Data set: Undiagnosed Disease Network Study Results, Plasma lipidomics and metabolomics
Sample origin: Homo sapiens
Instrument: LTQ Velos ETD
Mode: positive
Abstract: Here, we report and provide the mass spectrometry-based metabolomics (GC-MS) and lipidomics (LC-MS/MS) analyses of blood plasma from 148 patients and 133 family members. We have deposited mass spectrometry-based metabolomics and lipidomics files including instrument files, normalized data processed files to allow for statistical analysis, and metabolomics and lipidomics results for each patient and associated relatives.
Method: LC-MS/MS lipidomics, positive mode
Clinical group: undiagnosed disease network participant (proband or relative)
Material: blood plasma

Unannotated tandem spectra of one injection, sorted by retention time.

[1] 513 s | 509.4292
> 50 % | 356.3056	509.4243
10–50 % | 154.0914	478.3918
≤ 10 % | 123.0862	448.3375	449.4996	490.5923	491.4820

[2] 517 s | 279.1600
> 50 % | 205.0499
10–50 % | 148.9933	243.2174	261.2790
≤ 10 % | 81.0621	95.0671	109.0876	123.0473	135.0578	137.1530	147.1350	151.1178	161.1019	163.1187	165.0856	167.0401	177.1561	179.1624	181.1168	187.1024	191.1625	195.1209	219.1423	223.1361

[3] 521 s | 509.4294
> 50 % | 356.2620
10–50 % | 154.0896	478.3553	491.4460
≤ 10 % | 123.1008	198.1214	357.1562	449.3370

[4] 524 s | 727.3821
> 50 % | 640.2673	642.2991	667.2189	669.2769	691.2924	709.4371
10–50 % | 377.1057	446.5082	447.1719	467.4338	470.1144	471.3152	547.3131	560.4434	584.2283	604.4169	607.4228	613.2627	623.1700	629.2051	639.2687	644.3153	666.1644	668.3774	678.5090	682.5812	708.5681	710.1324

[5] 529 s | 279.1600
> 50 % | 204.9926
10–50 % | 148.9389	243.1933	261.1548
≤ 10 % | 95.1262	109.0626	123.0398	137.0144	147.0688	151.0577	163.0995	165.1066	177.1424	179.0633	195.1437	209.1561	219.0874	223.1931

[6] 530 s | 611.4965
> 50 % | 418.2719	553.4638	579.4077	593.3021	594.1584
10–50 % | 313.1656	314.2759	355.0713	356.1334	417.2961	439.2954	473.3607	486.4356	511.3115	514.9442	526.7275	529.2690	551.2765	552.4535	555.1993	558.4380	570.3745	575.3057	580.4102
≤ 10 % | 315.1393	331.3423	479.4354	595.2648

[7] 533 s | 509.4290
> 50 % | 356.3071
10–50 % | 154.0605	478.3322
≤ 10 % | 357.1179	448.3421	449.3390	491.4030

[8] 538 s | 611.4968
> 50 % | 418.2778	558.3538
10–50 % | 356.0530	417.3088	546.3593	579.3462	593.4288	594.3332
≤ 10 % | 295.0416	314.3435	315.0878	329.1044	355.0218	367.1099	368.0540	372.2445	471.8534	473.3111	493.3880	506.9434	511.4281	523.2638	526.3813	547.1777	553.3640	554.4461	570.3524	577.5151

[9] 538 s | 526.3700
> 50 % | 184.0730
10–50 % | 104.1066	105.1098	185.0765	186.0774	508.3651	526.3761
≤ 10 % | 343.3107

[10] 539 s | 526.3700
> 50 % | 508.3336
10–50 % | 184.0150	185.0357	507.3378
≤ 10 % | 185.9947	506.3463

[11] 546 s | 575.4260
> 50 % | 557.3864
10–50 % | 295.1074	539.3568
≤ 10 % | 297.1628	387.3228	403.2904	461.3280	463.2857	521.3654	556.4846

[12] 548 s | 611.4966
> 50 % | 418.3317	558.3778
10–50 % | 356.0285	417.3564	579.4161	594.1650
≤ 10 % | 219.1245	317.1212	355.2700	372.3344	395.1747	407.1246	434.2971	444.1842	455.0671	460.4210	487.3119	509.5742	511.3284	524.2075	526.4094	529.5210	551.4011	553.3643	555.4448	576.4285	578.2561	592.8701
